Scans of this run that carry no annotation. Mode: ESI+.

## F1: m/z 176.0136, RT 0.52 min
78.9977:11 97.0081:34 106.9924:70 125.0028:100 148.0184:5 158.0030:31 176.0135:11

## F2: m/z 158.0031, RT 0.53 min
78.9977:25 97.0081:58 106.9923:98 111.9686:6 125.0027:100

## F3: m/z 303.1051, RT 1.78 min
83.0499:2 95.0497:3 166.0861:3 167.0818:3 194.0817:2 209.0933:2 253.1188:2 271.1289:3 285.1492:3 303.1048:100

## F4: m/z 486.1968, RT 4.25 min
355.1185:55 359.1118:51 373.1295:67 387.1463:81 391.1463:50 405.1615:61 415.1356:55 433.1540:100 451.1201:68 451.1717:76

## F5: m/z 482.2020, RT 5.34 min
341.1387:71 355.1556:43 369.1334:67 387.1461:69 401.1600:69 415.1391:61 429.1506:78 433.1562:66 447.1657:100 465.1830:67

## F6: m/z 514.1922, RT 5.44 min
327.1226:69 373.1278:56 383.1515:58 401.1147:64 401.1684:65 419.1283:70 433.1426:59 447.1179:74 461.1866:72 479.1437:100

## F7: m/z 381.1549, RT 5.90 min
215.1069:53 229.1219:45 243.1017:55 257.1172:57 285.1102:49 303.1208:61 331.1158:42 349.1385:56 363.1421:46 381.1521:100

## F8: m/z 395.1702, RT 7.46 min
215.1068:59 229.1224:57 243.1018:55 257.1177:74 285.1129:59 303.1234:60 317.1389:79 345.1335:53 363.1437:59 395.1688:100

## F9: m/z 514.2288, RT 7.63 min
299.1280:64 327.1230:73 341.1388:63 359.1487:60 369.1317:56 387.1424:85 405.1538:83 419.1693:63 447.1584:100 465.1776:92

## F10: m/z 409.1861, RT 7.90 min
229.1225:63 243.1381:63 257.1171:81 271.1335:88 285.1490:66 299.1286:88 313.1440:63 317.1388:70 331.1545:100 359.1495:73

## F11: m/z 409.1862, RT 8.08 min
211.1124:80 229.1224:86 243.1380:68 257.1176:74 271.1333:100 299.1282:97 317.1390:79 331.1545:98 359.1490:67 377.1602:81

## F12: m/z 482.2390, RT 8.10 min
309.1488:61 327.1597:62 355.1546:100 369.1696:72 373.1670:64 387.1850:81 415.1784:93 433.1446:68 433.1961:100 447.2024:79

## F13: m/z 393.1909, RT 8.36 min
227.1073:68 241.1228:72 255.1383:86 273.1485:65 283.1330:81 301.1436:77 315.1595:100 343.1542:70 361.1659:78 393.1958:85

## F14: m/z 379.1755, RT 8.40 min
157.1015:63 227.1070:90 241.1221:100 259.1335:75 269.1176:66 287.1282:80 301.1440:100 319.1550:71 347.1492:78 379.1740:87

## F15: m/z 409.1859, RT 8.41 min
211.1120:74 229.1226:72 239.1073:65 257.1176:85 271.1331:89 299.1280:93 317.1386:100 331.1540:77 377.1599:78 409.1907:83

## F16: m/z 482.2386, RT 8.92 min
295.1330:54 313.1439:59 327.1599:61 355.1540:74 387.1798:65 415.1714:82 433.1891:100 447.1950:65 465.2126:58 482.2371:81

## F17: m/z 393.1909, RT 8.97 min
227.1072:59 241.1223:75 255.1385:100 273.1492:67 283.1335:77 301.1440:76 315.1597:80 343.1547:61 361.1652:72 393.1948:97

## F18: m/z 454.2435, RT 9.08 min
285.1491:57 299.1645:65 313.1440:56 327.1602:87 345.1706:72 359.1862:85 387.1810:98 405.1529:59 405.1922:100 419.2110:64

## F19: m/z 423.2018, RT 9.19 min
225.1279:67 243.1383:72 253.1228:73 271.1332:81 285.1490:84 299.1284:68 313.1437:100 331.1541:88 345.1695:71 391.1767:70

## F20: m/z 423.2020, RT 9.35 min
211.1125:63 225.1281:74 229.1226:67 253.1233:71 271.1337:84 285.1490:100 313.1440:93 331.1548:93 345.1704:68 423.2065:72

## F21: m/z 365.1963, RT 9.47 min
185.1327:66 213.1274:70 227.1429:89 245.1171:75 245.1535:71 255.1386:91 273.1489:94 287.1645:100 315.1596:83 333.1707:94

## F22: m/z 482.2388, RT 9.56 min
313.1454:22 355.1544:23 355.1926:24 373.1632:29 415.2210:24 433.1765:26 433.2286:21 444.2684:29 446.2657:29 482.2434:100

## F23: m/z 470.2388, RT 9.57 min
241.1230:52 283.1328:59 301.1434:61 311.1278:55 329.1386:67 343.1539:72 361.1640:73 389.1558:72 403.1686:51 421.1822:100

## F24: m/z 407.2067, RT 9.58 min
227.1425:55 241.1227:68 255.1386:79 269.1533:73 283.1332:62 297.1491:76 315.1598:100 329.1753:73 347.1858:60 375.1827:76

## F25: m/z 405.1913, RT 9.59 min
225.1276:57 253.1226:59 267.1385:62 285.1495:52 295.1334:49 313.1438:72 327.1597:55 345.1705:60 373.1630:62 405.1873:100

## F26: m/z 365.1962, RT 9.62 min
171.1169:63 213.1273:72 227.1434:67 245.1535:72 255.1383:88 273.1129:63 273.1489:99 287.1645:100 315.1595:68 333.1697:81

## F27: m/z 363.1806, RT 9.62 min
225.1279:80 229.1222:65 243.1380:91 253.1223:65 257.1538:64 271.1331:100 285.1488:98 303.1592:95 331.1539:86 363.1776:65

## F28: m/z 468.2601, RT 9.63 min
184.0736:88 281.1542:59 299.1647:56 327.1600:56 341.1752:87 359.1862:58 373.2018:78 387.1834:67 401.1980:89 419.2145:100

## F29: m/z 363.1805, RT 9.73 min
211.1123:62 225.1277:83 229.1227:67 243.1380:81 253.1223:73 257.1541:69 271.1336:100 285.1492:87 331.1542:93 331.1913:66

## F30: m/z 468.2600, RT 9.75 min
184.0732:59 281.1536:52 309.1484:52 313.1800:52 341.1749:90 359.1859:64 373.2008:71 387.1813:61 401.1967:77 419.2131:100

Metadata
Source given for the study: environmental samples
MS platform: Q Exactive
Preparation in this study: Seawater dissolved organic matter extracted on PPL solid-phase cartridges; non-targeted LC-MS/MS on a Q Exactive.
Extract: PPL solid-phase extraction
Setting: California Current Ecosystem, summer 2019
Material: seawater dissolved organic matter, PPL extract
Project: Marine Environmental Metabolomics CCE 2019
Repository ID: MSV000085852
